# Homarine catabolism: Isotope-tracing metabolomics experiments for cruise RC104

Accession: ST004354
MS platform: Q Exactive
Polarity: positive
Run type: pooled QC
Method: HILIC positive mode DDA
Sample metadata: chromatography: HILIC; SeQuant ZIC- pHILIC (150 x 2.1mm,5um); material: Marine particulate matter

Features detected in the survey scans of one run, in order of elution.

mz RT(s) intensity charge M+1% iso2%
236.0736 430 8.0e3 - - -
126.1026 431 7.9e3 - - -
120.1021 433 2.8e4 - - -
168.1494 434 5.7e4 1 10 -
201.0522 434 2.8e4 - - -
109.0763 434 2.5e4 - - -
195.1225 434 1.0e4 - - -
361.1602 436 2.7e4 - - -
140.0106 436 1.2e4 - - -
206.0249 436 1.1e4 - - -
263.1109 436 9.1e3 - - -
145.0783 437 5.5e4 - - -
197.0920 437 1.2e4 - - -
186.9439 439 3.1e4 - - -
85.0514 439 1.6e4 - - -
229.1215 439 1.5e4 - - -
153.0506 439 9.6e3 - - -
270.1207 439 9.6e3 - - -
283.1286 440 4.8e4 - - -
340.1547 440 2.4e4 - - -
215.0888 440 1.3e4 - - -
338.1599 440 1.3e4 - - -
202.9179 440 9.6e3 - - -
162.1124 441 4.8e4 - - -
120.9724 441 4.7e4 - - -
286.1414 441 3.1e4 - - -
151.1440 441 1.7e4 - - -
148.0967 441 1.7e4 - - -
150.1124 441 1.4e4 - - -
104.1073 441 1.3e4 - - -
213.1466 441 7.9e3 - - -
251.1025 443 1.7e4 - - -
226.1072 443 1.4e4 - - -
196.0803 443 9.1e3 - - -
269.1130 443 8.7e3 - - -
311.9660 443 7.9e3 - - -
133.1053 444 5.2e4 - - -
88.1126 444 1.7e4 - - -
77.0733 444 1.1e4 - - -
182.1651 444 9.9e3 - - -
101.0713 444 7.9e3 - - -
113.0541 446 2.6e4 - - -
207.0590 446 2.0e4 - - -
329.2795 446 1.8e4 - - -
208.0967 446 9.7e3 - - -
94.0530 446 8.9e3 - - -
262.9579 446 8.3e3 - - -
165.0638 447 1.6e4 - - -
311.1404 447 8.3e3 - - -
270.1479 447 7.8e3 - - -
162.1124 449 5.0e4 1 12 -
84.0579 449 2.3e4 - - -
198.1124 449 8.1e3 - - -
236.1242 450 2.6e4 - - -
113.0478 450 1.7e4 - - -
116.0578 450 1.1e4 - - -
158.0811 450 1.0e4 - - -
222.9654 450 9.6e3 - - -
227.1752 450 9.1e3 - - -
122.9699 450 8.7e3 - - -
236.1643 450 8.3e3 - - -
235.0902 451 1.6e4 - - -
222.0239 451 7.7e3 - - -
133.0989 454 1.7e4 - - -
168.0654 454 1.2e4 - - -
216.0960 454 1.0e4 - - -
143.0301 454 8.3e3 - - -
161.0960 455 3.0e4 - - -
158.1539 455 8.7e3 - - -
116.0020 455 8.6e3 - - -
165.0638 457 1.7e4 - - -
277.1508 457 1.1e4 - - -
234.0561 457 1.1e4 - - -
161.1001 457 1.0e4 - - -
183.1604 457 9.7e3 - - -
138.0273 457 8.9e3 - - -
217.0887 458 1.3e4 - - -
180.1017 458 1.0e4 - - -
115.0949 458 7.7e3 - - -
244.9344 458 7.7e3 - - -
245.9684 458 7.6e3 - - -
123.0072 459 1.5e4 - - -
396.3945 461 1.3e4 - - -
184.1808 461 1.1e4 - - -
190.0895 462 2.8e4 - - -
96.0812 462 1.8e4 - - -
185.0771 462 1.7e4 - - -
111.0394 462 1.4e4 - - -
165.0508 462 1.1e4 - - -
231.9828 462 1.0e4 - - -
311.9660 462 9.6e3 - - -
162.9844 462 9.0e3 - - -
125.0197 462 8.7e3 - - -
157.0284 462 8.7e3 - - -
317.0778 462 8.5e3 - - -
189.1233 463 3.6e4 - - -
176.1281 463 1.8e4 - - -
141.1385 463 1.3e4 - - -
227.0180 463 9.6e3 - - -
258.2789 463 8.7e3 - - -
267.9762 464 1.7e4 - - -
193.1547 464 9.2e3 - - -
118.1102 466 5.7e4 - - -
165.0638 466 2.6e4 - - -
75.0559 466 2.2e4 - - -
95.0476 466 1.9e4 - - -
158.1651 466 1.9e4 - - -
60.0580 466 1.7e4 - - -
118.1770 466 1.5e4 - - -
215.0874 466 1.2e4 - - -
195.1228 466 9.6e3 - - -
244.1906 466 8.1e3 - - -
179.0047 467 5.2e4 - - -
275.0908 467 3.7e4 - - -
257.1527 467 3.1e4 - - -
130.0499 467 1.9e4 - - -
195.9743 467 1.4e4 - - -
192.1230 468 2.6e4 - - -
137.0267 468 2.5e4 - - -
118.1076 468 2.3e4 - - -
144.0655 468 1.3e4 - - -
118.1539 470 5.6e4 - - -
118.1045 470 4.2e4 - - -
118.0693 470 3.6e4 - - -
208.0931 470 1.0e4 - - -
118.1062 471 4.8e4 - - -
161.0920 471 3.9e4 - - -
84.0579 471 3.5e4 - - -
235.1651 471 3.4e4 - - -
105.0426 471 3.3e4 - - -
117.9952 471 3.1e4 - - -
162.1124 471 2.3e4 - - -
192.0617 471 1.8e4 - - -
124.0040 472 2.8e4 - - -
199.0928 472 2.5e4 - - -
98.0717 472 2.1e4 - - -
140.0682 473 2.5e4 - - -
213.0946 473 1.7e4 - - -
94.0527 473 1.5e4 - - -
266.9552 473 1.3e4 - - -
238.9880 473 1.2e4 - - -
124.1002 475 4.6e4 - - -
162.0760 475 2.4e4 - - -
98.0968 475 1.9e4 - - -
215.0892 476 2.6e4 - - -
125.0199 476 1.6e4 - - -
183.0764 477 5.4e4 - - -
130.0499 477 3.8e4 - - -
84.0579 477 2.5e4 - - -
90.0667 477 2.3e4 - - -
384.3582 477 1.6e4 - - -
285.1999 477 1.5e4 - - -
153.0328 477 1.5e4 - - -
356.1912 477 1.5e4 - - -
178.1298 478 4.3e4 - - -
163.0327 478 4.1e4 - - -
165.0637 478 3.2e4 - - -
82.0531 478 1.2e4 - - -
191.1106 479 2.3e4 - - -
102.0553 479 2.2e4 - - -
60.0581 479 2.2e4 - - -
275.0986 479 1.8e4 - - -
83.0562 479 1.4e4 - - -
123.0072 481 2.1e4 - - -
492.3235 481 1.8e4 - - -
396.3944 481 1.2e4 - - -
223.0964 481 1.2e4 - - -
182.0316 482 4.9e4 - - -
170.9698 482 2.5e4 - - -
101.0827 482 2.3e4 - - -
121.0941 482 2.2e4 - - -
96.0448 482 2.0e4 - - -
234.0723 482 1.5e4 - - -
286.2122 482 1.3e4 - - -
157.1699 482 1.1e4 - - -
229.9943 484 3.3e4 - - -
111.0443 484 2.5e4 - - -
271.0081 484 2.2e4 - - -
119.0604 484 2.0e4 - - -
165.0509 484 1.5e4 - - -
189.1234 484 1.4e4 - - -
243.2066 484 1.3e4 - - -
154.0862 484 1.2e4 - - -
104.0372 484 1.2e4 - - -
97.0401 484 1.2e4 - - -
144.0654 484 9.5e3 - - -
436.3418 484 8.8e3 - - -
182.1174 484 8.5e3 - - -
133.0318 485 5.0e4 - - -
166.1074 485 4.1e4 - - -
203.1391 485 2.5e4 - - -
269.9741 485 1.9e4 - - -
257.1493 485 1.7e4 - - -
141.1385 485 1.5e4 - - -
260.1506 485 1.4e4 - - -
245.9684 485 1.1e4 - - -
278.2024 485 8.7e3 - - -
268.1038 486 5.3e4 - - -
144.1019 486 5.3e4 - - -
156.9906 486 4.8e4 - - -
165.0639 486 3.3e4 - - -
209.0519 486 3.2e4 - - -
168.0253 486 1.9e4 - - -
274.2738 486 1.4e4 - - -
83.0657 486 1.4e4 - - -
162.9844 486 1.3e4 - - -
117.0662 486 1.2e4 - - -
138.0261 486 1.2e4 - - -
153.0515 486 1.2e4 - - -
171.1855 486 1.0e4 - - -
74.5307 486 9.2e3 - - -
178.0722 486 8.3e3 - - -
164.0568 488 2.9e4 - - -
231.1338 488 2.6e4 - - -
256.1289 488 2.0e4 - - -
206.0965 488 2.0e4 - - -
191.1390 488 1.9e4 - - -
182.0812 488 1.9e4 - - -
148.0426 488 1.6e4 - - -
137.9838 488 1.4e4 - - -
172.0967 488 1.3e4 - - -
126.0775 488 1.2e4 - - -
195.1219 488 1.2e4 - - -
172.1524 488 1.2e4 - - -
148.0392 488 1.1e4 - - -
229.1990 488 9.7e3 - - -
392.2871 488 9.5e3 - - -
222.1124 488 8.4e3 - - -
289.1754 488 7.7e3 - - -
256.2632 489 1.6e4 - - -
188.0916 489 1.0e4 - - -
118.4192 490 3.1e4 - - -
314.1456 490 2.0e4 - - -
95.0496 490 1.7e4 - - -
211.1077 490 1.4e4 - - -
290.2686 490 1.1e4 - - -
107.0607 490 1.0e4 - - -
109.1016 490 7.5e3 - - -
161.1001 492 2.2e4 - - -
216.0951 492 1.3e4 - - -
291.0694 492 9.9e3 - - -
193.0204 492 9.4e3 - - -
269.0879 493 4.8e4 - - -
187.1076 493 1.9e4 - - -
215.0882 493 1.1e4 - - -
192.1747 493 9.6e3 - - -
102.5359 493 8.5e3 - - -
213.0936 495 1.3e4 - - -
258.1447 495 1.1e4 - - -
142.1226 495 9.8e3 - - -
145.9854 496 1.2e4 - - -
111.0668 496 8.1e3 - - -
138.0444 497 1.5e4 - - -
112.0872 497 1.2e4 - - -
138.0270 497 1.2e4 - - -
176.1432 497 7.9e3 - - -
165.0639 499 3.3e4 - - -
221.0232 499 3.3e4 - - -
123.0489 499 2.4e4 - - -
166.0497 499 1.7e4 - - -
195.9743 499 1.4e4 - - -
226.1072 499 1.0e4 - - -
152.0705 499 1.0e4 - - -
164.9813 500 7.6e3 - - -
102.0342 501 4.9e4 - - -
160.1080 501 3.2e4 - - -
115.0601 501 1.6e4 - - -
101.0713 501 1.0e4 - - -
187.1263 501 8.2e3 - - -
159.0916 503 2.1e4 - - -
165.1466 503 1.5e4 - - -
138.4757 503 1.1e4 - - -
356.1911 503 1.1e4 - - -
226.1035 503 1.0e4 - - -
137.1074 503 9.7e3 - - -
219.9892 504 2.2e4 - - -
274.0567 504 1.5e4 - - -
208.1001 504 1.1e4 - - -
93.0577 504 1.0e4 - - -
116.1072 504 9.5e3 - - -
139.0519 506 5.6e4 - - -
83.0657 506 1.5e4 - - -
164.0802 506 1.3e4 - - -
244.9344 506 8.7e3 - - -
240.9854 506 7.6e3 - - -
205.0971 507 3.6e4 - - -
189.1597 507 2.7e4 - - -
185.0770 507 2.2e4 - - -
179.9967 507 2.0e4 - - -
95.0495 507 1.7e4 - - -
199.1050 507 1.4e4 - - -
137.6362 507 1.4e4 - - -
512.2236 507 1.3e4 - - -
138.4751 507 1.3e4 - - -
135.1016 507 1.1e4 - - -
83.0383 507 8.9e3 - - -
436.3418 507 8.4e3 - - -
201.0249 507 8.0e3 - - -
176.1280 508 5.2e4 - - -
299.1597 508 1.4e4 - - -
384.4024 508 9.7e3 - - -
114.0551 508 9.2e3 - - -
159.0303 508 8.2e3 - - -
133.0760 508 7.9e3 - - -
188.0705 510 3.0e4 - - -
267.9762 510 2.0e4 - - -
226.1800 510 1.2e4 - - -
217.1069 510 9.8e3 - - -
165.0303 510 8.4e3 - - -
186.1124 510 8.2e3 - - -
238.9879 511 2.3e4 - - -
95.0495 511 1.7e4 - - -
216.0941 511 1.2e4 - - -
161.9987 511 9.2e3 - - -
542.9394 511 8.1e3 - - -
239.9847 513 2.3e4 - - -
217.1585 513 7.8e3 - - -
271.2489 513 7.6e3 - - -
237.1960 513 7.6e3 - - -
237.9871 514 5.6e4 - - -
269.0102 514 4.1e4 - - -
165.0639 514 3.3e4 - - -
213.0940 514 1.1e4 - - -
523.8953 514 1.1e4 - - -
320.1091 514 1.0e4 - - -
307.9559 514 8.9e3 - - -
398.9671 514 8.8e3 - - -
236.0738 514 8.3e3 - - -
88.0398 514 8.0e3 - - -
168.0502 514 7.9e3 - - -
317.1340 516 3.2e4 - - -
222.0239 516 1.3e4 - - -
236.9531 516 1.1e4 - - -
439.9936 516 1.0e4 - - -
142.0025 516 8.0e3 - - -
185.0259 516 8.0e3 - - -
73.5324 517 3.9e4 - - -
137.9802 517 1.6e4 - - -
186.0760 517 1.0e4 - - -
311.9659 517 1.0e4 - - -
359.1382 517 9.8e3 - - -
266.0834 517 8.5e3 - - -
158.0811 518 5.6e4 - - -
231.9827 518 1.9e4 - - -
95.0495 518 1.7e4 - - -
222.0970 518 1.6e4 - - -
373.2328 518 1.5e4 - - -
185.0920 518 1.4e4 - - -
215.0883 518 1.2e4 - - -
270.1479 518 1.1e4 - - -
142.6397 518 1.1e4 - - -
501.9132 518 1.0e4 - - -
240.9980 518 1.0e4 - - -
143.5251 518 9.1e3 - - -
374.9616 518 8.4e3 - - -
318.1118 520 5.3e4 - - -
165.0639 520 4.5e4 - - -
100.0396 520 3.0e4 - - -
223.9865 520 2.1e4 - - -
303.9587 520 1.4e4 - - -
273.2533 520 1.3e4 - - -
184.1808 520 1.3e4 - - -
179.1210 520 1.3e4 - - -
222.1123 520 1.1e4 - - -
212.0739 520 1.0e4 - - -
284.9876 520 9.9e3 - - -
313.1428 520 8.5e3 - - -
163.0978 521 3.7e4 - - -
223.0207 521 1.4e4 - - -
84.0813 521 1.2e4 - - -
229.1989 521 8.9e3 - - -
169.0970 521 8.1e3 - - -
176.1047 523 3.1e4 - - -
180.1180 523 1.4e4 - - -
384.4025 523 1.0e4 - - -
352.9797 523 9.7e3 - - -
288.2894 523 7.6e3 - - -
471.3536 524 2.1e4 - - -
204.0865 524 2.0e4 - - -
80.0501 524 1.4e4 - - -
180.0728 524 1.4e4 - - -
418.9515 524 1.2e4 - - -
414.9801 524 1.1e4 - - -
179.1043 524 1.0e4 - - -
159.0651 524 9.7e3 - - -
176.0916 526 4.4e4 - - -
102.0917 526 4.1e4 - - -
170.1174 526 2.9e4 - - -
174.0385 526 2.2e4 - - -
184.0566 526 1.3e4 - - -
144.0516 526 1.2e4 - - -
116.1071 526 9.9e3 - - -
319.1144 526 9.8e3 - - -
172.1330 526 9.1e3 - - -
156.1019 526 8.5e3 - - -
304.2479 526 8.3e3 - - -
221.0840 527 5.5e4 - - -
84.0579 527 2.4e4 - - -
135.0301 527 2.0e4 - - -
83.5364 527 1.1e4 - - -
